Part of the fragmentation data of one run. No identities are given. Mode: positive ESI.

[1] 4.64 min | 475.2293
147.0209,7
148.0240,3
362.1011,4
363.1035,7
417.1593,6
418.1645,27
419.1655,100
475.2277,74

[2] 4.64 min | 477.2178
213.1644,4
215.1427,10
223.0529,16
243.1761,4
271.2061,18
279.1156,28
305.0345,14
335.1783,51
361.0975,36
417.1599,100
477.2201,7

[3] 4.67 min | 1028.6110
509.1835,4
565.2476,8
621.3101,100
638.3379,38
1028.6136,14

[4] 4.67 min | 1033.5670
413.2668,46
643.2922,80
1033.5691,100

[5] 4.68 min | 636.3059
219.1743,46
421.2638,9
509.1800,33
565.2021,10
565.2408,30
618.4207,14
619.2926,37
619.3185,7
621.2643,46
621.3079,100
636.3046,67

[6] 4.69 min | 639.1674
223.0523,6
224.0557,3
271.2064,5
272.2099,6
279.1151,7
280.1183,5
335.1780,8
336.1815,9
453.1232,8
454.1270,10
509.1850,19
510.1884,24
565.2480,12
566.2505,32
621.3098,17
622.3123,100

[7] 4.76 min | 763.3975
143.0818,4
143.1177,72
143.1548,55
184.0725,7
621.3052,12
643.2896,17
703.3008,100
704.3086,5
719.3053,4
721.3079,4
722.2582,4

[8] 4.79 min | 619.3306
88.1142,11
119.0850,6
121.0998,6
201.1301,7
262.9798,10
265.1021,52
269.1813,8
281.0952,11
297.1217,7
299.1494,7
321.1610,7
323.1656,14
337.1562,100
398.2848,5
421.0901,21
455.3018,11
477.1595,22
533.2011,12
557.0933,9
559.0889,6
559.2599,24
563.2356,57
563.3287,6
584.4658,24
602.3456,16
602.3750,9

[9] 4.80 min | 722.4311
102.1288,35
621.3085,12
722.4277,100

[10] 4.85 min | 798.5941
149.0229,20
167.0340,6
184.0731,15
261.1483,4
279.1602,8
391.2846,100
780.5540,56

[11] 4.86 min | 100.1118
53.0423,5
55.0575,100
58.0689,5
83.0874,77
100.1144,93

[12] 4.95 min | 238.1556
84.0828,12
88.1134,25
89.1222,8
95.0286,5
115.0452,5
127.0896,5
136.0542,3
137.0339,7
137.0629,8
137.1016,7
153.0914,4
154.0648,3
154.0940,6
154.1077,4
155.0823,10
155.0879,3
165.0927,6
179.0892,11
193.1606,15
196.1082,23
196.1231,7
196.1403,3
196.1502,5
203.0956,7
221.0908,22
221.1422,9
221.1506,7
238.1553,100

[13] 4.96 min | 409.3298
57.0737,5
71.0871,6
113.1336,3
149.0226,100
150.0272,48
165.0911,5
167.0339,14
168.0370,9
191.1087,3
279.1581,6
280.1619,13
349.2928,3
391.3434,8
392.2882,75
392.3406,3
409.3285,43

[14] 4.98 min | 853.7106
117.0914,4
175.1325,7
233.1749,7
291.2162,5
541.3953,100
576.5097,4
836.6837,36
853.7102,81

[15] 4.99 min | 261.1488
54.9882,10
88.1147,6
98.9768,100
99.9778,29
140.0038,37
141.0023,51
141.0429,12
143.0528,8
159.0340,26
160.0369,51
178.0374,5
200.0173,24
200.9657,15
201.0186,24
201.0643,29
201.0966,10
201.1156,5
220.1039,10
243.1138,16

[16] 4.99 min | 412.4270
59.0623,75
81.0720,3
88.1123,18
100.1134,26
325.1672,4
325.1901,6
325.2749,3
325.2914,3
348.3123,5
354.3671,14
395.2602,4
395.3093,3
395.3912,18
412.4268,100

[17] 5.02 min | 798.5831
113.1316,3
149.0225,20
167.0335,6
184.0737,8
261.1488,3
279.1577,9
391.2837,100
408.3053,4
780.5505,8

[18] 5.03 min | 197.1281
68.0154,7
74.0359,5
112.0505,8
113.0369,44
113.0537,11
137.0295,2
137.1047,14
137.1129,5
152.9288,2
154.9804,10
155.0577,10
155.0780,5
155.0872,24
155.9924,10
197.1279,100

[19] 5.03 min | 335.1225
88.1108,1
149.0246,21
209.1440,4
256.9636,3
293.1968,7
335.1253,100

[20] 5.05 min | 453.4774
59.0625,14
83.0912,10
88.1148,100
89.1125,11
100.1122,38
102.1291,51
128.0738,10
133.0855,7
169.0925,11
210.1468,17
239.1450,4
240.1512,22
284.2907,15
323.2300,47
352.3556,22
354.3792,68
436.4146,24

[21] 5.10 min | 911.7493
175.1321,7
233.1734,5
291.2165,4
349.2544,4
599.4351,100
894.7232,37
911.7481,97

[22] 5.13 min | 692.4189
88.1134,16
184.0763,1
282.2766,1
328.9440,1
413.2678,1
414.2727,1
581.2438,1
595.2466,1
632.4543,1
634.4785,4
692.4203,100

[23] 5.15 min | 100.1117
53.0416,4
55.0577,100
58.0666,4
83.0872,75
100.1141,84

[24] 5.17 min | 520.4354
88.1125,21
102.1294,4
108.0483,8
121.1009,4
135.1170,5
147.1187,7
152.0368,22
161.1313,3
175.1488,5
184.0745,9
219.2110,4
233.2223,5
243.2134,5
351.2911,14
369.3045,6
369.3522,100
503.3692,9
520.4384,35

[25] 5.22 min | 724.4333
540.4770,11
541.4754,67
664.4659,12
665.4695,100
722.2363,3
724.4263,16

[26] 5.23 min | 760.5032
140.1200,3
184.0724,91
185.0755,12
577.4820,4
619.4660,4
664.4521,3
701.4895,5
701.5496,8
701.5693,6
702.5593,100
723.5432,3

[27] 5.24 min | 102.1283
57.0730,2
58.0672,3
60.0474,41
60.0844,36
74.0992,1
102.1297,100

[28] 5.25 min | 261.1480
59.0622,20
69.0713,5
88.1095,12
98.9764,88
99.9775,51
102.1277,19
113.0590,7
140.0016,76
141.0025,23
141.0300,15
141.0387,53
159.0338,40
159.9880,32
160.0330,16
160.0920,24
184.0586,17
201.0188,18
201.0670,100
201.0919,27
226.1474,10

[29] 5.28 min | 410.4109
57.0746,4
59.0627,60
84.0793,13
88.1144,31
114.1366,12
132.1378,7
149.0236,67
150.0282,75
151.0295,67
167.0337,12
168.0420,37
169.0369,15
263.1528,3
280.1584,3
281.1681,16
281.1976,6
309.2297,3
323.1797,7
323.2114,3
392.3944,8
393.2905,100
393.3249,45
393.3512,8
393.3736,8
410.4085,100

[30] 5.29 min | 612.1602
207.0323,17
223.0637,32
267.0013,7
281.0529,100
297.0825,64
299.0663,15
355.0694,82
371.1120,4
373.0790,8
595.1363,27
612.1635,84

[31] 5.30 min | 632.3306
88.1127,5
100.1115,4
119.0499,4
137.0574,6
147.0807,20
163.1124,100
179.1042,28
219.1719,9
242.1671,6
469.3558,10
545.4647,11
547.3555,8
570.3115,6
572.3357,6
573.3745,9
576.2813,9
597.4023,6
602.2158,9

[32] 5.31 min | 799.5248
149.0242,11
167.0345,5
184.0714,5
217.1600,8
219.1750,18
277.2162,4
279.1602,5
391.2834,40
392.2887,31
403.2328,11
444.2212,5
515.3597,100
723.5446,4
740.4640,5
782.5104,3
782.6142,71

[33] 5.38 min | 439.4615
88.1136,100
100.1129,4
167.0292,3
239.1503,4
352.1906,5
352.3580,20
366.3723,7
421.3551,6
422.3475,6
439.4596,67

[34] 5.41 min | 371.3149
59.0644,97
88.1139,61
101.0565,16
101.1168,41
102.1316,27
111.0446,28
129.0547,100
147.0630,13
156.0625,20
156.0832,7
209.0775,8
259.1900,52
266.9943,9
284.1953,27
311.0174,19
326.2667,39
354.3402,91

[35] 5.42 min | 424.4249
57.0768,4
59.0635,26
59.0709,9
88.1112,7
89.0585,12
98.0943,4
100.1095,3
133.0872,26
151.1024,6
162.9461,13
177.1078,12
195.1245,7
239.1484,100
325.2935,5
327.3013,7
337.2332,5
355.2509,10
364.2579,42
389.3744,9
394.2872,8
407.3363,64
407.3882,4
424.4271,26

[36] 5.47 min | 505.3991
59.0630,53
114.0726,2
115.0877,3
503.8282,2
505.4024,100

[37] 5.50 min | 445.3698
69.0749,2
95.0837,1
121.1018,2
137.0613,2
139.0759,8
139.1148,3
140.1148,2
165.0888,2
179.0707,3
185.1157,19
186.1224,9
193.0878,3
203.1115,4
249.1446,2
289.2912,7
298.2489,3
307.2948,6
315.2529,2
316.2531,4
316.2668,2
403.3542,3
409.3396,2
417.3622,3
417.3792,3
427.3610,8
428.3189,2
428.3777,38
445.3692,100

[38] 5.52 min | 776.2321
146.9817,2
184.0732,3
223.0617,6
266.9973,6
281.0508,13
297.0837,5
341.0154,11
355.0691,36
371.1017,37
389.1096,3
415.0378,2
429.0893,18
445.1201,18
503.1060,11
519.1284,6
571.4731,5
593.4503,42
717.4442,52
741.1935,17
774.0288,2
776.2310,100

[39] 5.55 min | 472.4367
83.0524,2
87.0383,1
88.1195,7
102.1341,4
111.0429,2
111.0525,2
129.0562,4
132.1388,1
157.0848,4
174.1471,3
339.3224,5
413.2608,15
414.2636,23
437.3979,14
455.4066,24
455.4146,5
472.4353,100

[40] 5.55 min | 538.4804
88.1129,31
165.0852,2
179.1100,1
184.0736,2
195.1027,2
251.1583,1
264.2673,4
281.0456,4
373.3040,4
409.3344,7
451.3763,29
503.3485,3
520.5016,2
538.4785,100

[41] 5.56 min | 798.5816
149.0236,20
167.0327,8
184.0753,8
279.1608,8
391.2831,100

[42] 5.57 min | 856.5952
184.0735,24
185.0755,6
186.0783,4
448.3571,5
577.5175,23
578.5255,30
579.5242,100
673.4946,6
754.5331,3
755.5396,47
755.5760,3
771.5194,3
797.4916,4
798.5450,4
798.5840,7
812.5025,4
839.5428,11
839.5640,12

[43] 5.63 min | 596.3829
327.0771,9
383.1397,10
439.2043,34
495.2616,26
551.3261,47
596.3859,100

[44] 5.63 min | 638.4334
88.1134,27
335.1788,2
453.1264,2
509.1840,8
565.2439,5
621.3068,37
638.4313,100

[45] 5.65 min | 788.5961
184.0726,18
730.5385,100
788.5883,76

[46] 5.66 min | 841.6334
184.0721,10
754.5342,100
782.5547,4
783.5756,10
841.6298,13

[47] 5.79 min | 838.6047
184.0729,12
780.5530,100
838.6052,22

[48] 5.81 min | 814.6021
184.0732,13
631.4714,5
755.4632,5
756.5536,100
814.5983,23

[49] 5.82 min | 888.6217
184.0723,9
627.5323,5
628.5353,32
830.5686,100
888.6179,32

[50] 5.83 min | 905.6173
341.3044,3
627.5344,19
628.5381,100
888.5651,19

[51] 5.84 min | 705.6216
184.0731,100
185.0761,39
186.0777,18
687.5682,6

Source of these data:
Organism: Rattus norvegicus
Study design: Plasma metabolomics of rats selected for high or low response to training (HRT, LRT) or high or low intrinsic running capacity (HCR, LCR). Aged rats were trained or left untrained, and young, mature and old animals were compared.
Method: RP LC-QTOF
Time: 14 week of age
Material: plasma
Strain: low capacity runner (LCR)
Treatment: untrained control
Sex: Male
Title: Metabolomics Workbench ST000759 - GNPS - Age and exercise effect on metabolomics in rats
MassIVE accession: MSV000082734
